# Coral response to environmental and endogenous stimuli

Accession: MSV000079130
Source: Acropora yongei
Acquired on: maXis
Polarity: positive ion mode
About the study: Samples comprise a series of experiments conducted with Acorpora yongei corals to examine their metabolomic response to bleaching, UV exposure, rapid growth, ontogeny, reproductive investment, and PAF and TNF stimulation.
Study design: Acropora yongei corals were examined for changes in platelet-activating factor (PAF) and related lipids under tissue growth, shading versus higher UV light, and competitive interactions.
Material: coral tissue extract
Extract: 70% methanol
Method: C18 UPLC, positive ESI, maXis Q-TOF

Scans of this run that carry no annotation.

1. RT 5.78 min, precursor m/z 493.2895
Dominant at m/z 184.0735.
Intermediate at m/z 105.0703, 119.0866, 131.0854, 151.1159, 161.1337, 185.0787, 229.1206, 327.7334, 357.0504.

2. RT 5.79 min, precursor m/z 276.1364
Dominant at m/z 98.9747, 131.0014, 147.0302, 156.0362, 191.0240.
Intermediate at m/z 91.0499, 97.0262, 112.9906, 149.0123, 158.9969.

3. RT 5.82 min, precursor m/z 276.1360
Dominant at m/z 131.0006, 149.0085, 156.0340.
Intermediate at m/z 98.9754, 104.1083, 105.0680, 147.0297, 147.1161, 211.9804, 233.0853.

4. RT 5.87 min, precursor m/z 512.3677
Dominant at m/z 104.1069, 105.1068, 119.0851, 132.1024, 175.1479, 178.1044, 199.1484, 241.1895.
Intermediate at m/z 251.0828, 277.1397.

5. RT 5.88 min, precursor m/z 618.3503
Dominant at m/z 433.3304, 434.3358.
Intermediate at m/z 149.1015, 173.0210, 321.9756, 359.2966, 377.3024, 389.2969, 433.4144, 535.3002.

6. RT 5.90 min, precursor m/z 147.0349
Dominant at m/z 134.0963, 135.1038.
Intermediate at m/z 91.0517, 103.0508, 106.0045, 115.0505, 121.9675, 122.0180, 122.0943, 131.0599.

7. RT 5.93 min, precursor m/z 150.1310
Dominant at m/z 134.0965, 135.1044.
Intermediate at m/z 107.0726, 120.0804, 136.1072, 150.1285.
Minor at m/z 103.0558, 106.0642, 108.0811, 121.0860.

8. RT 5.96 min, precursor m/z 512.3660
Dominant at m/z 104.1081, 132.1011.
Intermediate at m/z 209.0794, 234.1268, 249.0815, 249.1726, 251.0926, 279.2079, 324.2010, 382.8882.

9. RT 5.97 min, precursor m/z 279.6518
Dominant at m/z 104.1102, 121.0190, 124.9990, 154.0213, 172.0696, 184.0741, 209.1283, 212.1205, 221.0886, 240.1072.

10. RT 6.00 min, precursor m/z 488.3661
Dominant at m/z 104.1062, 124.9528, 132.0996, 229.0511, 240.1031, 292.1440, 311.2609, 358.1640, 436.7733, 484.8830.

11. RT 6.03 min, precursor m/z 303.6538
Dominant at m/z 184.0737, 212.2383, 213.2381, 240.1008.
Intermediate at m/z 104.1083, 111.1186, 125.0052, 162.9498, 181.0211, 203.9830.

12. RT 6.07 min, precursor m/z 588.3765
Dominant at m/z 104.1056, 184.0735, 531.2443.
Intermediate at m/z 146.9814, 185.0767, 265.1793, 405.2994, 526.2796, 527.2940, 532.2558.

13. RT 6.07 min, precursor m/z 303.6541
Dominant at m/z 104.1057, 112.9913, 135.1133, 180.9558, 184.0737, 198.9669, 212.2392, 246.0516.
Intermediate at m/z 124.9999, 236.9888.

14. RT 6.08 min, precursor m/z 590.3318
Dominant at m/z 104.1058, 531.2488.
Intermediate at m/z 105.1068, 146.9831, 184.0727, 185.0790, 349.2672, 405.3030, 407.2555, 532.2477.

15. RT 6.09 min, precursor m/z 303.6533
Dominant at m/z 112.9903, 124.9989, 136.9285, 174.1407, 184.0742, 241.1058.
Intermediate at m/z 148.0441, 227.0974, 240.0999, 265.1059.

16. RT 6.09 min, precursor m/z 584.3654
Dominant at m/z 525.2836, 526.2787.
Intermediate at m/z 104.1059, 157.0942, 193.0898, 265.0983, 345.2250, 481.2569, 482.2534, 543.8922.

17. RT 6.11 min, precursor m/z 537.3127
Dominant at m/z 123.1198, 135.1156, 193.0843, 193.1202, 280.2365, 307.1804, 323.1842, 391.2396, 405.1905, 406.2287.

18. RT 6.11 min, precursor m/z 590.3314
Dominant at m/z 146.9827, 184.0706, 405.2995, 409.2863, 531.2441.
Intermediate at m/z 208.0023, 331.2650, 387.2942, 409.2599, 503.2744.

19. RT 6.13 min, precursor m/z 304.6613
Dominant at m/z 124.9979, 166.0648, 180.9581, 181.0258, 184.0713, 192.9565, 240.0997.
Intermediate at m/z 104.1057, 205.1583, 228.9744.

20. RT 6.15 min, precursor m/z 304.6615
Dominant at m/z 104.1054, 108.0890, 124.9985, 184.0756, 185.0758, 198.9014, 225.2386, 230.0911, 240.0990, 252.1373.

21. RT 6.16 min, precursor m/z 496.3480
Dominant at m/z 184.0730.
Intermediate at m/z 124.9980, 135.1132, 158.9679, 185.0753, 219.0160, 253.1020, 348.2189, 364.2607, 372.8799.

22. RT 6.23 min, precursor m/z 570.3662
Dominant at m/z 184.0735.
Intermediate at m/z 98.9875, 104.1059, 133.1020, 153.1284, 185.0759, 258.1082, 267.1191, 387.2928, 553.3514.

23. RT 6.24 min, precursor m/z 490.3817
Dominant at m/z 104.1061, 132.1000.
Intermediate at m/z 105.1096, 177.0892, 202.0744, 261.1597, 287.1649, 321.0695, 341.9012, 349.2671.

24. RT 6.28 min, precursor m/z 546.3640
Dominant at m/z 184.0741.
Intermediate at m/z 109.1009, 133.0988, 258.1040, 339.2864, 431.9734, 442.8365, 485.2630, 486.2721, 509.2614.

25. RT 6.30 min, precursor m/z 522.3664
Dominant at m/z 184.0752.
Intermediate at m/z 186.0777, 236.1494.
Minor at m/z 111.0848, 154.9389, 165.0624, 210.0819, 322.2473, 428.8032, 498.1362.

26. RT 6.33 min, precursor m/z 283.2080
Dominant at m/z 104.1060, 112.9882, 118.9204, 124.9996, 136.9329, 166.0625, 180.9578, 192.9588, 241.0075.
Intermediate at m/z 162.9470.

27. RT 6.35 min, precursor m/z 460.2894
Dominant at m/z 176.9928, 417.2365.
Intermediate at m/z 120.9646, 136.9315, 145.9995, 266.2885, 337.2680, 399.2238, 418.2373, 433.2007.

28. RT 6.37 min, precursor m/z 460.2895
Dominant at m/z 176.9926, 417.2381.
Intermediate at m/z 195.0025, 266.2827, 418.2408, 419.2373.
Minor at m/z 120.9662, 145.9972, 337.2726, 399.2254.

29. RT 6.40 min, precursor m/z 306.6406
Dominant at m/z 136.9303, 154.9447, 192.9596, 210.9680, 240.0995.
Intermediate at m/z 149.1334, 172.9545, 184.0764, 190.0571, 228.9783.

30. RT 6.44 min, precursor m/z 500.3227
Dominant at m/z 106.0647, 107.0671, 124.0758, 204.0423.
Intermediate at m/z 124.9995, 125.0758, 182.0278, 186.0331, 260.0694, 370.8956.

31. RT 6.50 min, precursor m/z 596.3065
Dominant at m/z 207.9989, 491.2468, 509.2604.
Intermediate at m/z 119.0899, 145.0972, 176.9942, 209.0043, 369.2609, 389.3076, 510.2713.

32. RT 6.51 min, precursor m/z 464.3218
Dominant at m/z 292.2992, 293.3036, 310.3109, 445.2925, 446.2995.
Intermediate at m/z 95.0831, 123.0884, 123.1149, 164.9163, 390.2728.

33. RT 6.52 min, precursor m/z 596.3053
Dominant at m/z 207.9974, 509.2600.
Intermediate at m/z 185.0768, 339.1899, 372.2183, 479.3143, 491.2588, 493.2366, 535.2896, 537.3152.

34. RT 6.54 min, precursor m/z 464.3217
Dominant at m/z 292.3005.
Intermediate at m/z 125.0013, 155.0153, 189.0892, 210.1304, 261.2619, 293.3033, 310.3136, 445.2826, 446.2904.

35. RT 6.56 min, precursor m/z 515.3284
Dominant at m/z 110.0657, 140.0737, 165.0880, 204.0737, 254.0179, 357.0948, 376.8256, 386.2208, 424.2451, 497.2704.

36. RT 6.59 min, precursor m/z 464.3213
Dominant at m/z 292.2994, 310.3129.
Intermediate at m/z 109.0699, 185.0747, 230.0852, 230.1184, 311.3100, 344.2137, 390.2734, 445.2972.

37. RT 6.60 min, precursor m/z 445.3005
Dominant at m/z 107.0508, 170.0264, 193.0856, 204.1079, 270.0267, 279.1248, 322.9016, 327.1892, 387.1367, 443.2434.

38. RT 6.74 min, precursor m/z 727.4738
Dominant at m/z 219.0539, 303.2196, 318.9013, 329.2219, 365.2141, 373.2247, 392.9725, 423.2612, 429.2848, 483.1916.

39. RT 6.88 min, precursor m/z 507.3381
Dominant at m/z 97.0653, 124.0822, 158.9705, 279.1514, 371.2180, 379.2015, 431.2796, 447.2919, 490.3717, 505.3088.

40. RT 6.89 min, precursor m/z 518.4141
Dominant at m/z 104.1067, 129.0840, 132.1003, 133.1103, 159.0130, 164.9141, 165.0905, 259.0988, 355.3967, 369.2991.

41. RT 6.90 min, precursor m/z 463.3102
Dominant at m/z 294.3156.
Intermediate at m/z 142.0258, 155.0110, 295.3175, 312.3242, 392.2859, 448.3178, 463.3067.
Minor at m/z 191.0320, 417.1871.

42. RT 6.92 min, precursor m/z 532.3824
Dominant at m/z 104.1048, 473.2981, 474.3036.
Intermediate at m/z 146.9815, 196.0260, 206.0310, 262.0893, 475.3040, 491.2651, 529.3562.

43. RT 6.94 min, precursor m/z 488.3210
Dominant at m/z 176.9919, 445.2682.
Intermediate at m/z 120.9651, 145.9967, 154.9414, 365.3002, 366.3058, 427.2626, 446.2703, 447.2872.

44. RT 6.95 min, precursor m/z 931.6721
Dominant at m/z 466.3296.
Intermediate at m/z 104.1053, 423.2906, 448.3247, 467.3344, 468.3357, 560.2106, 828.3752, 866.3061, 928.5991.

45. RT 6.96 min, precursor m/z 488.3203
Dominant at m/z 176.9936, 445.2691.
Intermediate at m/z 145.9957, 177.9964, 195.0048, 365.3026, 427.2569, 446.2755.
Minor at m/z 228.0135, 364.9837.

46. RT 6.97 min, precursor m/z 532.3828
Dominant at m/z 104.1076, 473.3020, 474.2979.
Intermediate at m/z 87.0982, 146.9856, 184.0855, 255.1172, 359.2803, 473.3749, 515.4031.

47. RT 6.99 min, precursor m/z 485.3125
Dominant at m/z 445.2696.
Intermediate at m/z 176.9912, 187.1190, 262.9154, 294.3145, 333.1484, 446.2787, 446.8541, 449.3059, 473.5600.

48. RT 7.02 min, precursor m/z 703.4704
Dominant at m/z 327.1965, 399.2482, 400.2543.
Intermediate at m/z 152.0567, 222.9509, 293.1619, 325.1299, 325.1657, 464.3507, 701.5176.

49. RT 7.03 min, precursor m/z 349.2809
Dominant at m/z 179.1433.
Intermediate at m/z 109.0637, 121.1013, 123.0802, 180.1462, 275.1985, 293.2114.
Minor at m/z 110.0700, 119.0860, 193.1586.

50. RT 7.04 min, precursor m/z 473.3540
Dominant at m/z 123.0844, 158.9655, 172.9557, 175.9813, 184.0716, 197.1931, 236.0889, 402.2233, 439.2263, 457.2248.

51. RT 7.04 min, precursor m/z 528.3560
Dominant at m/z 106.0635, 124.0751.
Intermediate at m/z 124.9980, 125.0784, 181.0225, 194.0782, 204.0430, 260.0705, 327.1945, 461.2807.

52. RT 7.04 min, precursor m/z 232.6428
Dominant at m/z 175.0901, 184.0951, 193.0988.
Intermediate at m/z 107.0199, 144.9488, 147.1205, 166.0789, 191.0955, 202.0999, 221.1314.

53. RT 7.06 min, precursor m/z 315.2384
Dominant at m/z 91.0537, 105.0707, 107.0839, 117.0698, 119.0846, 129.0684, 131.0854, 133.0987, 159.1171, 171.1166.

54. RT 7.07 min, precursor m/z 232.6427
Dominant at m/z 184.0934, 193.0960, 227.0878.
Intermediate at m/z 134.0486, 135.0823, 148.0606, 162.0715, 175.0875, 185.0499, 199.1396.

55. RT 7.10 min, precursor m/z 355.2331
Dominant at m/z 105.0728, 107.0847, 117.0693, 119.0856, 122.0953, 131.0859, 134.0956, 136.1135, 151.0076, 169.1016.

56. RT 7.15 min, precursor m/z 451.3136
Dominant at m/z 147.0407, 332.1930, 400.2500, 401.2638, 415.2783, 433.2931.
Intermediate at m/z 204.1095, 205.1186, 333.2046, 434.2945.

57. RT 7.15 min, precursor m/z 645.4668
Dominant at m/z 104.1065, 184.0725, 262.2513, 295.1211, 301.1482, 352.0587, 359.2420, 361.2742, 373.2263, 392.8617.

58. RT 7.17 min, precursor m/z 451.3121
Dominant at m/z 332.1903, 333.2015, 415.2773, 416.2804, 433.2863, 434.2911.
Intermediate at m/z 147.0412, 148.0459, 357.2011, 416.3153.

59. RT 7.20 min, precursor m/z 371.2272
Dominant at m/z 245.1153.
Intermediate at m/z 110.0613, 117.0721, 133.0597, 145.0611, 183.1167, 221.1325, 246.1235, 261.8770, 311.2039.

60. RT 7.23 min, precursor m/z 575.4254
Dominant at m/z 150.1436, 155.0331, 189.0760, 214.0844, 220.9317, 249.1586, 306.8908, 329.2118, 331.8929, 499.3008.

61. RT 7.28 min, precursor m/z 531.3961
Dominant at m/z 95.0852, 150.1263, 156.1102, 179.1447, 237.9943, 282.1180, 331.2618, 345.2465, 351.0206, 389.2142.

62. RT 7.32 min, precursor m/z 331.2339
Dominant at m/z 91.0528, 103.0505, 105.0692, 107.0477, 115.0554, 117.0694, 119.0857, 147.0818, 161.0952, 171.0763.

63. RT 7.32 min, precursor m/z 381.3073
Dominant at m/z 119.0846, 133.0998, 147.1181, 153.1276, 179.1415, 293.2114, 303.2661, 331.2580, 349.2701.
Intermediate at m/z 191.1405.

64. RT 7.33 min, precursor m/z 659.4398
Dominant at m/z 329.2087, 353.2093.
Intermediate at m/z 155.1886, 166.0887, 319.1882, 327.1446, 345.1717, 354.2094, 482.8145, 514.4560.

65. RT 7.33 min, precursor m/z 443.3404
Dominant at m/z 443.3343.
Intermediate at m/z 123.0397, 184.0695, 305.1245, 323.7626, 338.2190, 354.2224, 389.2957, 436.9502, 441.2221.

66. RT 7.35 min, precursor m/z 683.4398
Dominant at m/z 353.2067.
Intermediate at m/z 184.0683, 212.0474, 354.2083, 402.2300, 404.1241, 504.2833, 623.7729, 638.0140, 645.4047.

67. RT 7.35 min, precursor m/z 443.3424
Dominant at m/z 123.0399, 136.0467, 137.1003, 158.9650, 184.0683, 189.0098, 220.9359, 228.9840, 335.9029, 373.2518.

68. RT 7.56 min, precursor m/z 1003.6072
Dominant at m/z 373.2363.
Intermediate at m/z 163.0713, 164.0809, 226.9560, 245.1146, 355.2189, 374.2470, 375.2375, 653.3448, 654.3399.

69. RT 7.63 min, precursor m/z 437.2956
Dominant at m/z 349.2004, 403.2811.
Intermediate at m/z 133.1016, 140.9606, 171.0162, 196.1824, 221.1098, 224.0989, 255.9529, 381.1799.

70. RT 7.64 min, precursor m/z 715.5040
Dominant at m/z 355.2246, 383.2538.
Intermediate at m/z 184.0734, 356.2277, 379.2249, 380.2267, 384.2601, 385.1924, 713.4486.
Minor at m/z 392.8505.

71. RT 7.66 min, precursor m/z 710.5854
Dominant at m/z 355.2245, 378.3328, 379.2291.
Intermediate at m/z 351.1737, 356.2303, 379.3372, 380.2345, 381.2113, 383.2579, 466.1401.

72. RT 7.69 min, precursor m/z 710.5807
Dominant at m/z 355.2262, 379.2444.
Intermediate at m/z 158.9681, 184.0771, 243.9292, 333.1922, 356.2415, 378.3384, 380.2556, 566.7680.

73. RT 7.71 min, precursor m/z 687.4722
Dominant at m/z 355.2245, 356.2269.
Intermediate at m/z 136.0515, 184.0672, 226.9950, 309.1431, 330.1615, 349.2144, 359.2584, 502.1633.

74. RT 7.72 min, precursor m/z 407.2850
Dominant at m/z 149.0239, 281.1689, 295.1532.
Intermediate at m/z 109.1011, 111.0807, 137.0622, 171.0060, 205.1926, 265.1030, 313.9172.

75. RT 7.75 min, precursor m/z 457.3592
Dominant at m/z 125.0576, 191.1812, 196.0994, 231.0920, 251.1183, 308.1408, 355.1503, 387.2667, 413.1172, 427.2520.

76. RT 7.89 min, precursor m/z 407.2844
Dominant at m/z 97.1028, 119.0859, 121.0974, 127.1126, 133.1038, 161.1331, 281.1721, 295.1525, 315.2668, 343.2003.

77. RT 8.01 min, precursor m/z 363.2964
Dominant at m/z 179.1438.
Intermediate at m/z 105.0714, 109.0630, 121.1051, 123.0807, 135.1159, 147.1177, 180.1477, 193.1589, 331.2577.

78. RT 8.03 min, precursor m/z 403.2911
Dominant at m/z 385.2712, 386.2728.
Intermediate at m/z 179.1479, 208.1336, 273.1482, 282.8977, 307.2195, 321.2762, 363.2910, 364.2853.

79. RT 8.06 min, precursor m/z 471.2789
Dominant at m/z 385.2715, 386.2761, 403.2843.
Intermediate at m/z 219.1337, 300.8701, 307.1047, 376.8447, 377.1809, 388.2885, 469.3230.

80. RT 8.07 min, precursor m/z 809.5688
Dominant at m/z 403.2815, 404.2875, 429.2616, 430.2640.
Intermediate at m/z 192.1422, 427.2455, 428.2505, 467.7527, 623.7844, 806.5030.

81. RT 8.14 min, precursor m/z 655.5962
Dominant at m/z 339.2846.
Intermediate at m/z 107.9689, 193.0866, 251.1236, 293.1714, 299.1994, 321.2509, 357.2071, 383.2498, 410.8778.

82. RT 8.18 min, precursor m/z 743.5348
Dominant at m/z 383.2546.
Intermediate at m/z 107.9752, 109.1010, 135.0045, 184.0715, 218.9246, 300.9130, 363.1714, 384.2621, 480.0259.

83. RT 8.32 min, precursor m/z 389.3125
Dominant at m/z 179.1443.
Intermediate at m/z 107.0850, 109.1011, 121.1032, 123.0799, 135.0792, 137.0946, 180.1458, 191.1430, 205.1593.

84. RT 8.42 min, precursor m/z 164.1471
Dominant at m/z 134.0977, 135.1049.
Intermediate at m/z 91.0535, 107.0725, 118.9684, 119.0704, 121.0877, 133.0834, 148.1142, 149.1210.

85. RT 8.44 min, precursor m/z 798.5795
Dominant at m/z 184.0749.
Intermediate at m/z 184.1165, 185.0773, 222.1256, 285.2245, 331.2226, 427.2473, 780.5573, 781.5474, 798.5679.

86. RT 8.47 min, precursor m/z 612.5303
Dominant at m/z 144.1017, 195.1766, 297.2062, 298.1984, 610.5105.
Intermediate at m/z 239.2408, 267.1628, 381.2929, 512.3024, 609.3818.

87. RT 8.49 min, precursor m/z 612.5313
Dominant at m/z 239.2319, 297.2047, 298.2121, 423.3675, 430.7951, 445.0586, 493.2126.
Intermediate at m/z 271.9228, 293.0316, 420.8815.

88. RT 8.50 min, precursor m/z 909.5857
Dominant at m/z 134.9973, 148.9604, 226.9625, 240.9661, 268.9642, 362.9432, 381.2883, 384.1265, 432.8422, 892.6674.

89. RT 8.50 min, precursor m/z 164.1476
Dominant at m/z 134.0966, 135.1035.
Intermediate at m/z 106.0685, 120.0783, 131.0676, 132.1040, 136.1153, 148.1107, 148.1768, 149.1161.

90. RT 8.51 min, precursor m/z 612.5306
Dominant at m/z 109.1031, 177.1644, 234.9068, 253.1749, 270.9790, 297.2088, 297.2580, 351.9761, 556.3780, 610.4954.

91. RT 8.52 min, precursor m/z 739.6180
Dominant at m/z 381.2948.
Intermediate at m/z 128.9552, 184.2038, 382.3009, 383.2968, 386.3498, 398.9012, 604.2763, 693.4659, 729.0665.

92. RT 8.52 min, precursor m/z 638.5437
Dominant at m/z 297.2080, 638.5386.
Intermediate at m/z 145.1021, 226.9554, 242.9632, 257.1135, 312.8742, 365.9491, 508.1174, 569.3098.

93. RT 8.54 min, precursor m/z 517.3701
Dominant at m/z 123.0399, 158.9715, 212.1112, 235.0832, 246.0465, 367.8351, 381.2903, 383.2570, 402.8729, 407.2066.

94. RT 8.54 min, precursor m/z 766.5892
Dominant at m/z 184.0744.
Intermediate at m/z 185.0715, 194.0777, 200.9466, 220.9281, 226.9558, 288.9204, 294.9355, 382.3031, 763.5972.

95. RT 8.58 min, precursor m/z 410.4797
Dominant at m/z 149.0965, 153.0518, 158.1908, 158.9651, 186.2206, 209.0099, 254.1095, 261.1110, 305.1634, 371.1636.

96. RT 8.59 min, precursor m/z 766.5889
Dominant at m/z 184.0730.
Intermediate at m/z 119.0833, 166.0634, 185.0830, 186.0691, 344.2598, 404.3366, 453.3003, 483.3492, 766.5850.

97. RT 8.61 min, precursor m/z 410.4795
Dominant at m/z 106.0625, 125.0016, 151.0031, 184.0796, 219.1308, 237.1019, 242.2905, 265.1077, 345.2209, 375.1622.

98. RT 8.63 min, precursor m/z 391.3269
Dominant at m/z 179.1420.
Intermediate at m/z 95.0873, 98.0659, 109.0637, 111.1268, 147.1204, 177.0892, 179.1876, 180.1476, 193.1612.

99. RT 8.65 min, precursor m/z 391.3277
Dominant at m/z 179.1431.
Intermediate at m/z 109.0656, 123.0825, 127.0749, 140.1136, 174.1247, 332.2949, 335.2609, 350.2715, 359.2913.

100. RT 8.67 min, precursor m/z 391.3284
Dominant at m/z 123.0796, 179.1425.
Intermediate at m/z 105.0706, 121.1093, 136.1257, 181.1506, 184.0820, 193.1605, 335.2632, 363.3262.

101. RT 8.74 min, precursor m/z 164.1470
Dominant at m/z 133.0757, 134.0943, 135.1035, 149.1207.
Intermediate at m/z 91.0496, 106.0603, 118.0604, 136.1112, 147.0856, 148.1120.

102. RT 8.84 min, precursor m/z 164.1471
Dominant at m/z 120.0823, 134.0972, 135.1050, 149.1196, 164.1432.
Intermediate at m/z 107.0769, 121.0879, 133.0854, 136.1072, 147.0869.

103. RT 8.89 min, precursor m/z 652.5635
Dominant at m/z 107.9648, 109.1019, 144.1040, 166.1738, 190.1720, 207.1815, 309.2099, 351.2556, 429.2851, 650.5423.

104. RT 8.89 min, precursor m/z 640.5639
Dominant at m/z 267.2668, 297.2030, 638.5308.
Intermediate at m/z 177.1605, 200.9469, 263.1293, 282.9008, 358.8491, 444.8828, 448.8625.

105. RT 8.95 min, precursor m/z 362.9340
Dominant at m/z 90.9738, 153.0889, 158.9606, 226.9520, 230.0609, 249.0781, 263.1864, 305.1533, 332.2480, 361.2462.

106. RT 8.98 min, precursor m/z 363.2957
Dominant at m/z 179.1438.
Intermediate at m/z 109.0643, 123.0784, 133.0997, 158.9621, 165.1273, 180.1462, 194.1638, 332.2657, 361.2354.

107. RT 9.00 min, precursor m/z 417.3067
Dominant at m/z 385.2702.
Intermediate at m/z 176.9909, 179.1422, 255.1226, 289.1440, 307.2250, 363.2859, 386.2713, 387.2815, 389.2916.

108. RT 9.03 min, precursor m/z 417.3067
Dominant at m/z 385.2729, 386.2714.
Intermediate at m/z 109.1010, 151.0789, 163.0664, 234.1906, 338.9855, 349.1850, 363.2863, 387.3024.

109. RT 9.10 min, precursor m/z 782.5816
Dominant at m/z 184.0744.
Intermediate at m/z 184.1090, 185.0758, 226.9509, 388.8858, 439.0769, 764.5550, 765.5576, 766.5712.
Minor at m/z 782.5704.

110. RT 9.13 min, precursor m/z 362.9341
Dominant at m/z 158.9622, 226.9530, 360.3357, 361.2414.
Intermediate at m/z 90.9853, 150.0290, 160.0790, 245.1771, 307.2329, 331.2696.

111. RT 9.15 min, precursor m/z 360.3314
Dominant at m/z 98.8893, 123.0796, 137.1075, 141.9594, 201.1641, 230.0667, 232.0572, 233.1894, 303.1885, 325.1614.

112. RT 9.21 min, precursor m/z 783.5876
Dominant at m/z 393.2971, 394.2988, 413.2661.
Intermediate at m/z 184.0735, 395.2995, 414.2710.
Minor at m/z 301.1376, 306.8873, 378.9181, 764.5859.

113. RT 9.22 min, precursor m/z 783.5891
Dominant at m/z 393.2974, 413.2652.
Intermediate at m/z 184.0737, 394.2995, 395.3013, 414.2708.
Minor at m/z 216.9269, 301.1514, 393.3741, 415.2663.

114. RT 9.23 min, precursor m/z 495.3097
Dominant at m/z 108.0497, 124.0878, 158.9637, 177.0891, 195.1025, 272.1367, 279.2709, 301.1755, 344.7442, 393.3028.

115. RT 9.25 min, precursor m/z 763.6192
Dominant at m/z 393.2980.
Intermediate at m/z 184.0740, 226.9479, 394.3001, 395.3035.
Minor at m/z 216.9304, 353.9099, 420.8743, 557.7886, 558.8890.

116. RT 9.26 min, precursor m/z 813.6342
Dominant at m/z 336.9242, 443.3157, 444.3137.
Intermediate at m/z 150.1341, 158.9658, 184.0743, 404.9086, 442.8842, 443.2529, 757.5345.

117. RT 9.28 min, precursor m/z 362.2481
Dominant at m/z 123.0823, 158.9644, 207.8813.
Intermediate at m/z 104.9670, 135.0394, 149.0217, 149.0921, 150.1218, 230.0553, 345.1588.

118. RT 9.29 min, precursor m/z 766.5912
Dominant at m/z 184.0729, 393.2964.
Intermediate at m/z 185.0737, 226.9540, 342.2171, 393.3711, 394.2988, 395.3036, 616.4291, 707.4700.
